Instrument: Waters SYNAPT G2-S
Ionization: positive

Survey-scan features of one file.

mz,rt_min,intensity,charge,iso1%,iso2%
332.357,2.04,2.9e2,-,-,-
794.290,2.04,2.7e2,-,-,-
132.071,2.04,2.5e2,-,-,-
393.215,2.04,2.0e2,-,-,-
546.412,2.04,1.7e2,-,-,-
100.105,2.08,3.8e2,-,-,-
307.047,2.08,3.3e2,-,-,-
604.370,2.08,2.6e2,-,-,-
225.204,2.08,2.3e2,-,-,-
376.358,2.08,2.2e2,-,-,-
91.047,2.08,2.0e2,-,-,-
910.305,2.11,5.4e2,-,-,-
228.226,2.11,4.3e2,-,-,-
364.324,2.11,3.2e2,-,-,-
289.137,2.11,2.6e2,-,-,-
332.311,2.11,1.9e2,-,-,-
564.376,2.16,5.1e2,-,-,-
305.158,2.16,4.8e2,-,-,-
245.230,2.16,4.3e2,-,-,-
246.227,2.16,3.5e2,-,-,-
119.083,2.16,3.4e2,-,-,-
542.579,2.16,2.8e2,-,-,-
343.298,2.16,2.3e2,-,-,-
652.432,2.16,2.2e2,-,-,-
110.090,2.16,1.3e2,-,-,-
75.084,2.20,4.1e2,-,-,-
388.257,2.20,3.0e2,-,-,-
211.105,2.20,2.5e2,-,-,-
439.210,2.20,1.6e2,-,-,-
362.309,2.23,3.5e2,-,-,-
1130.387,2.23,3.1e2,-,-,-
269.302,2.23,2.4e2,-,-,-
402.418,2.23,2.4e2,-,-,-
211.140,2.23,2.2e2,-,-,-
98.089,2.23,2.0e2,-,-,-
327.383,2.26,2.8e2,-,-,-
170.123,2.26,2.8e2,-,-,-
738.260,2.26,2.8e2,-,-,-
170.160,2.26,2.7e2,-,-,-
675.224,2.26,2.4e2,-,-,-
